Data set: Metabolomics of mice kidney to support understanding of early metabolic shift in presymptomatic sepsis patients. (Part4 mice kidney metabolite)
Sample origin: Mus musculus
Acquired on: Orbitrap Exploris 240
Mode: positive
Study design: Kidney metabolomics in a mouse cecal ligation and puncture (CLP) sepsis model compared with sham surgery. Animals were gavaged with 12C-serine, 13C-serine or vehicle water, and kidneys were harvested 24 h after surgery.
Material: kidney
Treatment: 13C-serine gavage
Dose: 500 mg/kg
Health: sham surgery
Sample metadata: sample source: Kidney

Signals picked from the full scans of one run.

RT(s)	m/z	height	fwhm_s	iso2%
425	864.877	9.8e5	3	-
425	820.056	9.2e5	3	-
425	819.255	8.6e5	3	-
425	489.315	8.3e5	3	-
425	689.374	7.9e5	3	-
425	769.791	6.3e5	5	-
425	723.402	5.5e5	3	-
425	690.041	4.5e5	3	-
425	838.472	4.1e5	3	-
425	839.471	3.8e5	5	-
425	856.454	3.4e5	3	-
425	793.809	3.3e5	3	-
425	699.559	3.2e5	4	-
425	940.408	2.7e5	3	-
426	769.427	1.7e6	3	-
426	846.168	1.7e6	3	-
426	769.335	1.6e6	4	-
426	86.096	1.6e6	4	-
426	845.967	1.5e6	3	-
426	845.868	1.3e6	3	-
426	827.432	1.2e6	3	-
426	769.061	1.2e6	3	-
426	769.517	1.2e6	3	-
426	449.276	9.5e5	3	-
426	768.971	9.2e5	3	-
426	756.423	8.5e5	3	-
426	769.609	8.3e5	3	-
426	705.057	6.7e5	3	-
426	846.568	6.2e5	3	-
426	471.258	5.9e5	3	-
426	616.389	5.8e5	3	-
426	782.108	4.8e5	3	-
426	846.669	4.1e5	3	-
426	847.468	3.6e5	6	-
426	706.391	3.3e5	3	-
426	712.719	2.8e5	5	-
426	705.557	2.3e5	3	-
426	705.810	2.0e5	3	-
426	769.243	1.8e6	3	21
426	146.118	1.5e6	5	-
426	824.710	1.4e6	3	-
426	845.766	1.0e6	3	-
426	771.445	1.0e6	3	-
426	939.963	9.9e5	3	-
426	834.436	9.7e5	3	-
426	511.328	9.4e5	2	-
426	820.214	9.4e5	3	-
426	620.343	8.3e5	3	-
426	705.142	6.9e5	5	-
426	804.461	6.6e5	5	-
426	88.021	6.3e5	3	-
426	769.883	5.5e5	4	-
426	939.852	5.3e5	3	-
426	939.742	4.8e5	3	-
426	186.112	4.6e5	3	-
426	804.354	4.6e5	4	-
426	728.090	4.3e5	3	-
426	227.175	3.2e5	5	-
426	185.117	2.2e5	10	-
427	656.372	6.9e5	3	-
427	835.194	6.3e5	3	-
427	670.381	6.1e5	4	-
427	544.317	5.6e5	3	-
427	768.881	5.4e5	3	-
427	781.424	4.7e5	5	-
427	784.940	3.9e5	5	-
427	167.107	3.2e5	23	-
427	834.697	3.0e5	3	-
427	702.387	2.7e5	3	-
427	577.332	2.5e5	3	-
428	894.291	1.4e6	3	-
428	895.294	1.3e6	3	-
428	770.428	1.2e6	4	-
428	698.907	1.1e6	3	-
428	754.732	8.4e5	4	-
428	639.210	8.4e5	3	-
428	533.341	8.1e5	2	-
428	796.109	8.0e5	3	-
428	661.866	7.2e5	3	-
428	846.420	6.5e5	3	-
428	770.762	5.9e5	3	-
428	297.158	5.6e5	4	-
428	539.378	4.6e5	3	-
428	806.788	4.5e5	3	-
428	794.440	4.1e5	3	-
428	84.960	2.6e5	79	-
428	707.388	2.6e5	5	-
428	821.208	1.6e6	3	-
428	639.355	1.1e6	4	-
428	639.497	9.4e5	3	-
428	691.532	7.6e5	3	-
428	806.617	6.8e5	3	-
428	749.576	5.0e5	3	-
428	335.134	3.8e5	3	-
428	752.075	3.4e5	4	-
428	752.680	2.4e5	3	-
429	807.203	1.8e6	3	-
429	807.454	1.7e6	3	-
429	229.227	9.9e5	3	-
429	555.355	7.7e5	3	-
429	638.691	7.3e5	3	-
429	698.149	6.3e5	3	-
429	724.399	5.4e5	3	-
429	229.143	4.4e5	3	-
430	688.672	1.8e6	3	-
430	675.667	1.8e6	3	-
430	675.567	1.8e6	3	-
430	750.296	1.7e6	3	-
430	765.079	1.5e6	3	-
430	675.366	1.5e6	3	-
430	675.267	1.2e6	2	-
430	688.170	9.8e5	3	-
430	844.207	9.0e5	3	-
430	844.334	8.9e5	2	-
430	764.522	8.8e5	3	-
430	860.338	7.0e5	3	-
430	860.212	6.5e5	3	-
430	697.899	6.2e5	3	-
430	577.368	6.1e5	3	-
430	688.872	6.0e5	3	-
430	752.961	5.8e5	3	-
430	844.461	5.4e5	4	-
430	860.087	5.3e5	3	-
430	690.671	4.6e5	3	-
430	863.474	3.4e5	5	-
430	862.959	3.3e5	3	-
430	690.766	3.3e5	3	-
430	614.152	2.8e5	3	-
430	688.271	1.4e6	3	-
430	777.421	1.2e6	4	-
430	699.680	1.1e6	3	-
430	865.805	1.0e6	3	-
430	765.190	9.9e5	3	-
430	577.852	9.8e5	3	-
430	750.184	8.7e5	3	-
430	716.611	8.6e5	3	-
430	716.723	8.6e5	3	-
430	699.580	8.5e5	3	-
430	358.270	7.4e5	7	-
430	777.753	6.9e5	3	-
430	844.081	5.6e5	3	-
430	321.131	5.4e5	3	-
430	676.068	5.3e5	4	-
430	765.414	5.1e5	3	-
430	625.975	5.0e5	3	-
430	806.310	4.9e5	3	-
430	716.494	4.7e5	3	-
430	859.965	4.5e5	3	-
430	752.738	4.2e5	3	-
430	107.085	4.1e5	5	-
430	702.379	4.1e5	3	-
430	761.415	3.9e5	7	-
430	677.665	3.6e5	3	-
430	830.252	3.3e5	5	-
430	223.130	3.2e5	3	-
430	169.122	2.9e5	4	-
430	380.252	2.8e5	6	-
430	830.658	2.6e5	8	-
431	378.239	1.3e6	3	-
431	777.199	1.2e6	3	-
431	699.880	1.2e6	3	-
431	777.310	1.1e6	3	-
431	699.781	1.0e6	3	-
431	732.951	8.4e5	3	-
431	680.385	8.2e5	3	-
431	777.644	7.5e5	5	-
431	680.635	6.6e5	3	-
431	732.838	5.5e5	3	-
431	599.381	5.2e5	3	-
431	806.437	4.6e5	3	-
431	824.569	4.3e5	5	-
431	660.057	4.1e5	3	-
431	680.134	3.8e5	4	-
432	344.255	1.7e6	3	-
432	672.785	1.6e6	3	-
432	789.873	1.6e6	3	-
432	711.188	1.4e6	3	-
432	789.763	1.4e6	3	-
432	672.183	1.3e6	3	-
432	843.223	1.2e6	3	-
432	710.888	1.1e6	4	-
432	842.970	1.0e6	3	-
432	733.062	9.5e5	3	-
432	711.289	9.5e5	3	-
432	701.405	7.3e5	3	-
432	790.319	7.1e5	3	-
432	366.237	6.5e5	3	-
432	560.654	5.9e5	3	-
432	733.398	5.7e5	3	-
432	710.790	5.6e5	5	-
432	803.436	4.5e5	3	-
432	677.366	3.2e5	3	-
432	163.977	2.0e5	9	-
432	711.088	1.7e6	3	-
432	789.986	1.6e6	3	-
432	839.977	1.6e6	3	-
432	588.831	1.4e6	3	-
432	710.988	1.4e6	4	-
432	672.985	1.2e6	3	-
432	560.487	6.0e5	3	-
